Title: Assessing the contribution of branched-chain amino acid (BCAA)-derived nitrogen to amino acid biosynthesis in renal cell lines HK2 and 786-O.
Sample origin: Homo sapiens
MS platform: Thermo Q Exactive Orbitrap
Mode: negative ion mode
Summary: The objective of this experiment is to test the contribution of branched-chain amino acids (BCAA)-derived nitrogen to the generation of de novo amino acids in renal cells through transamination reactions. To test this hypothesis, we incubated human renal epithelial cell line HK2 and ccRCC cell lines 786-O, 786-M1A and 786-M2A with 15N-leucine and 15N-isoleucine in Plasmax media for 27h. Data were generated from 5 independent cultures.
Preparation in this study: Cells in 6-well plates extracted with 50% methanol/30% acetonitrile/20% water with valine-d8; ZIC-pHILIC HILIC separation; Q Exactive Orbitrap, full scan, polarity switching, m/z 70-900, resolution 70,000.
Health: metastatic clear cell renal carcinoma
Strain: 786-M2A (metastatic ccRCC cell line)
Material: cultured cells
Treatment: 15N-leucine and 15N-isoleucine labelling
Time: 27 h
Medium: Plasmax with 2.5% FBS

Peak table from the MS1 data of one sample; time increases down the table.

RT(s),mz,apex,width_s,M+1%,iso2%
734,172.142,9.1e4,18,-,-
734,221.150,9.1e4,43,-,-
734,454.812,8.0e4,14,-,-
734,177.940,7.4e4,24,-,-
734,436.827,7.4e4,10,-,-
734,199.133,6.6e4,6,-,-
735,488.877,3.4e5,20,-,-
735,194.955,3.2e5,30,-,-
735,176.943,2.4e5,25,-,-
735,308.057,2.3e5,20,-,-
735,255.912,1.8e5,23,-,-
735,256.910,1.6e5,18,-,-
735,189.051,1.5e5,10,-,-
735,352.890,1.3e5,58,-,-
735,296.869,1.3e5,16,-,-
735,201.975,8.5e4,11,-,-
735,194.967,7.6e4,9,-,-
735,652.756,7.6e4,10,-,-
735,316.876,6.3e4,20,-,-
736,610.799,4.0e5,24,-,-
736,394.846,3.9e5,18,-,-
736,294.927,3.5e5,30,-,-
736,534.804,1.7e5,35,-,-
736,586.853,1.1e5,5,-,-
736,624.801,7.4e4,16,-,-
736,174.943,7.2e4,20,-,-
738,236.902,8.2e5,29,-,-
738,84.009,7.9e5,47,-,-
738,98.974,7.6e5,37,-,-
738,445.052,7.0e5,11,19,-
738,172.025,1.6e5,40,-,-
738,432.856,1.5e5,42,-,-
738,276.895,1.3e5,18,-,-
738,728.793,1.1e5,29,-,-
738,428.846,1.1e5,8,-,-
738,187.900,8.6e4,13,-,-
739,136.962,7.7e5,52,-,-
739,198.917,5.0e5,34,-,-
739,234.913,3.5e5,33,-,-
739,608.836,1.8e5,32,-,-
739,97.973,1.5e5,35,-,-
739,149.097,1.4e5,105,-,-
739,189.004,1.1e5,14,-,-
739,374.846,1.1e5,19,-,-
739,264.160,8.6e4,8,-,-
739,691.778,7.2e4,10,-,-
739,213.185,6.8e4,11,-,-
740,138.019,5.7e5,76,-,-
740,96.979,4.9e5,11,-,-
740,330.870,1.4e5,20,-,-
740,474.812,1.1e5,20,-,-
740,332.890,9.0e4,15,-,-
740,256.917,8.8e4,15,-,-
740,176.959,8.7e4,15,-,-
740,392.857,7.6e4,14,-,-
740,668.814,7.5e4,18,-,-
740,114.936,7.2e4,13,-,-
740,335.101,6.9e4,19,-,-
740,294.905,6.7e4,14,-,-
741,427.018,3.3e5,30,-,-
741,194.918,1.6e5,25,-,-
741,523.998,1.5e5,22,-,-
741,632.780,1.3e5,24,-,-
741,112.985,1.1e5,6,-,-
741,93.019,1.1e5,16,-,-
741,526.823,9.4e4,14,-,-
743,266.967,6.5e5,19,-,-
743,535.036,1.7e5,10,-,-
743,151.040,1.3e5,342,-,-
743,364.944,1.3e5,11,-,-
743,454.838,1.2e5,22,-,-
743,249.170,1.1e5,15,-,-
743,176.911,9.7e4,20,-,-
743,241.011,9.0e4,15,-,-
743,164.957,6.4e4,15,-,-
743,358.887,5.9e4,14,-,-
744,630.818,2.4e5,45,-,-
744,294.871,1.8e5,45,-,-
744,194.975,1.4e5,25,-,-
744,338.988,1.2e5,14,-,-
744,266.958,9.3e4,20,-,-
744,194.964,6.0e4,16,-,-
745,185.902,1.5e5,28,-,-
745,135.971,1.0e5,13,-,-
745,194.082,8.8e4,94,-,-
745,214.882,8.2e4,23,-,-
746,587.029,2.5e5,11,29,-
746,685.006,1.9e5,10,-,-
746,282.519,8.6e4,11,-,-
746,663.024,8.4e4,8,-,-
746,292.906,7.8e4,9,-,-
746,409.145,7.2e4,14,-,-
746,137.940,6.9e4,14,-,-
746,105.055,6.7e4,8,-,-
746,293.927,6.3e4,27,-,-
748,282.020,5.8e5,11,-,-
748,402.994,4.7e5,10,-,-
748,110.976,8.7e4,34,-,-
748,403.991,8.0e4,9,-,-
748,311.168,6.7e4,10,-,-
749,170.996,5.3e5,83,-,-
749,175.036,4.8e5,10,-,-
749,176.928,1.4e5,31,-,-
749,387.009,6.1e4,10,-,-
749,259.012,5.6e4,9,-,-
750,98.956,5.9e5,27,-,-
750,132.030,3.1e5,13,-,-
750,176.033,1.3e5,8,-,-
750,135.945,1.2e5,52,-,-
750,289.032,1.2e5,13,-,-
750,273.013,9.6e4,8,-,-
750,686.005,5.6e4,10,-,-
750,156.948,5.5e4,59,-,-
751,96.979,3.4e5,11,-,-
751,93.001,2.3e5,111,-,-
751,125.900,2.0e5,26,-,-
751,136.949,1.8e5,43,-,-
751,97.959,1.4e5,25,-,-
751,171.102,9.8e4,35,-,-
751,182.996,6.8e4,8,-,-
751,130.095,6.8e4,6,-,-
751,94.992,6.6e4,8,-,-
751,140.986,5.7e4,20,-,-
753,76.970,1.7e5,21,-,-
753,196.932,1.5e5,35,-,-
753,265.147,1.2e5,38,-,-
753,116.071,9.0e4,19,-,-
754,114.936,1.0e5,11,-,-
754,289.115,9.9e4,6,-,-
754,247.990,8.2e4,10,-,-
755,168.981,8.7e5,11,-,-
755,200.986,1.7e5,49,-,-
755,646.783,6.8e4,9,-,-
756,149.009,6.6e5,13,4,-
756,98.956,6.5e5,8,-,-
756,102.056,2.8e5,292,-,-
756,80.965,2.4e5,28,-,-
756,180.899,1.4e5,45,-,-
756,112.015,1.4e5,10,-,-
756,156.005,1.4e5,11,-,-
756,382.550,8.4e4,9,-,-
756,94.030,8.0e4,39,-,-
756,200.943,7.2e4,8,-,-
756,222.764,6.8e4,25,-,-
756,199.133,6.6e4,6,-,-
756,581.827,6.0e4,9,-,-
758,129.092,6.0e5,59,-,-
758,532.841,3.2e5,57,-,-
758,184.958,2.1e5,10,-,-
758,234.157,9.2e4,295,-,-
758,118.998,8.6e4,13,-,-
758,680.787,8.2e4,9,-,-
758,196.941,8.2e4,18,-,-
758,642.789,8.0e4,13,-,-
758,548.806,7.1e4,24,-,-
758,131.071,5.4e4,21,-,-
759,98.964,1.4e5,31,-,-
759,363.124,9.0e4,19,-,-
759,272.000,7.3e4,9,-,-
759,194.959,7.2e4,34,-,-
759,403.555,7.1e4,9,-,-
759,404.054,6.7e4,11,-,-
759,450.828,5.6e4,11,-,-
760,121.029,6.9e5,37,-,-
760,536.068,2.6e5,11,11,-
760,185.154,9.7e4,292,-,-
760,362.050,5.9e4,9,-,-
761,196.885,1.3e5,29,-,-
763,212.834,8.4e4,35,-,-
763,319.043,8.3e4,10,-,-
763,155.107,7.9e4,39,-,-
764,434.864,2.5e5,63,-,-
764,425.080,2.5e5,10,-,-
764,554.823,1.9e5,34,-,-
764,223.134,9.5e4,35,-,-
764,254.875,8.2e4,13,-,-
764,426.078,7.1e4,9,-,-
765,356.999,3.9e5,11,-,-
765,179.884,2.4e5,50,10,-
765,336.887,2.0e5,66,-,-
765,95.976,1.1e5,47,-,-
765,103.003,6.6e4,18,-,-
765,224.762,5.4e4,8,-,-
766,194.927,1.4e5,18,-,-
766,176.943,8.7e4,10,-,-
766,358.947,6.6e4,11,-,-
766,99.081,5.8e4,8,-,-
768,194.900,8.5e5,64,-,-
768,356.989,1.5e5,10,-,-
768,196.887,1.2e5,19,-,-
768,180.981,6.1e4,33,-,-
768,454.976,5.9e4,9,-,-
769,103.999,5.7e5,9,-,-
769,354.838,3.9e5,38,19,-
769,275.088,3.6e5,10,13,-
770,105.936,5.4e5,62,-,-
770,125.900,2.1e5,18,-,-
770,276.085,1.9e5,10,-,-
770,303.083,7.5e4,10,-,-
770,401.060,7.3e4,8,-,-
